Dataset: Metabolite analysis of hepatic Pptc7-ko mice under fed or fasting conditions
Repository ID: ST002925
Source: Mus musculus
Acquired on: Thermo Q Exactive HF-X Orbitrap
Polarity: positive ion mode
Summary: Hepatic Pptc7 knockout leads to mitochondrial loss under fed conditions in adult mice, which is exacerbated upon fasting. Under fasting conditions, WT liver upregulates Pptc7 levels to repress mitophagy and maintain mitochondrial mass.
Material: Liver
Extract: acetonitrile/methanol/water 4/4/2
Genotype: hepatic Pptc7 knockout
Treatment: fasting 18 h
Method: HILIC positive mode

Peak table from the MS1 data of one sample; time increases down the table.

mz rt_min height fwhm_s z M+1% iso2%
352.9088 20.78 7.5e5 60 1 20 12
508.8638 20.78 3.2e5 52 1 32 24
149.0233 20.82 2.4e5 168 - - -
301.1409 20.89 6.6e5 131 1 15 -
310.2350 20.89 4.0e5 239 1 17 -
139.0577 20.89 3.7e5 33 - - -
96.0449 20.99 4.2e5 186 1 7 -
298.1872 21.04 6.5e5 29 1 14 -
413.2659 21.04 2.9e5 11 1 27 -
100.0874 21.11 3.3e5 12 - - -
69.0454 21.12 3.6e5 27 - - -
288.2894 21.18 1.3e6 13 1 18 -
316.3207 21.18 4.5e5 12 1 23 -
173.0784 21.18 4.2e5 452 - - -
100.0874 21.18 3.7e5 31 - - -
318.3000 21.18 2.4e5 22 1 22 -
274.2738 21.19 1.2e6 16 1 18 -
302.3051 21.19 4.7e5 14 1 21 -
72.0814 21.19 2.8e5 22 - - -
330.3363 21.19 2.5e5 15 - - -
128.9536 21.20 3.6e5 36 - - -
258.2790 21.21 3.6e5 13 1 16 -
708.5112 21.23 3.1e6 14 1 49 12
332.3308 21.23 1.6e6 12 1 25 3
701.4092 21.23 1.0e6 16 - - -
230.2477 21.23 8.2e5 21 1 13 -
750.5218 21.23 6.4e5 13 1 45 -
256.2997 21.23 5.9e5 11 1 19 -
244.2634 21.23 5.1e5 14 1 17 -
727.4653 21.23 4.3e5 12 1 28 -
120.0810 21.23 3.5e5 14 - - -
313.2846 21.23 2.9e5 16 - - -
680.4799 21.26 3.0e6 15 1 44 11
721.5066 21.26 1.5e6 15 1 57 -
726.4617 21.26 8.7e5 15 - - -
702.4126 21.26 5.2e5 14 - - -
130.1591 21.30 4.6e5 23 - - -
120.0810 21.33 3.7e5 6 - - -
116.1073 21.40 3.3e5 113 - - -
512.5037 21.44 4.2e5 18 1 33 6
130.1591 21.59 6.1e5 39 - - -
123.9409 21.87 3.9e5 20 - - -
86.0970 21.94 5.1e5 9 - - -
123.9409 21.96 5.7e5 6 - - -
140.0682 21.97 1.0e6 19 1 7 -
268.9983 21.99 2.5e6 19 1 6 -
332.3309 21.99 1.6e6 19 1 26 -
256.2997 21.99 5.9e5 21 1 18 -
156.0421 21.99 3.5e5 23 - - -
366.9753 21.99 3.1e5 19 - - -
758.5686 21.99 2.7e5 11 - - -
86.0970 22.00 6.0e5 4 - - -
104.1074 22.01 2.0e6 22 1 7 -
136.0482 22.02 1.4e6 24 - - -
351.0013 22.02 5.5e5 18 1 8 -
394.2893 22.02 3.2e5 14 - - -
767.4382 22.02 3.1e5 36 - - -
473.2648 22.02 2.9e5 19 1 30 -
376.2593 22.03 1.9e6 15 1 27 4
460.2692 22.03 8.3e5 23 1 30 -
708.5114 22.05 1.6e6 17 1 53 -
393.2857 22.05 1.3e6 16 - - -
284.9722 22.05 1.2e6 19 1 8 8
607.3910 22.05 5.0e5 64 1 46 -
202.9692 22.07 1.1e6 22 1 6 9
300.9462 22.07 3.2e5 17 - - -
454.1707 22.07 3.1e5 40 - - -
279.0932 22.07 2.7e5 67 - - -
250.9029 22.08 2.4e5 10 - - -
163.1229 22.10 2.6e5 45 - - -
102.0343 22.10 2.5e5 11 - - -
701.4094 22.13 2.8e6 35 1 47 16
437.1934 22.13 1.4e6 69 1 26 -
453.1672 22.13 9.4e5 45 - - -
86.0970 22.13 7.7e5 7 - - -
218.9431 22.13 4.7e5 17 - - -
414.2151 22.13 4.6e5 65 - - -
540.5350 22.13 3.7e5 39 1 42 -
512.5039 22.13 3.5e5 55 1 41 -
433.2414 22.13 2.4e5 60 - - -
287.9467 22.13 2.4e5 21 - - -
271.9728 22.14 3.5e5 21 - - -
152.0221 22.15 3.9e5 63 - - -
142.1227 22.15 2.4e5 57 - - -
189.9698 22.16 4.5e5 66 - - -
139.1311 22.17 2.5e5 59 - - -
146.0188 22.18 3.1e6 76 - - -
120.9664 22.18 9.9e5 30 - - -
169.9858 22.19 4.2e5 41 - - -
399.2448 22.20 3.3e5 62 - - -
726.4620 22.21 9.8e5 66 - - -
687.4421 22.21 8.7e5 66 - - -
185.9597 22.21 2.5e5 49 - - -
216.0665 22.22 4.0e5 33 - - -
79.9903 22.24 2.4e6 55 - - -
119.0858 22.24 3.2e5 62 - - -
81.9884 22.24 2.6e5 55 - - -
167.0485 22.24 2.5e5 55 - - -
212.0950 22.25 3.5e5 55 - - -
128.1071 22.25 3.2e5 44 - - -
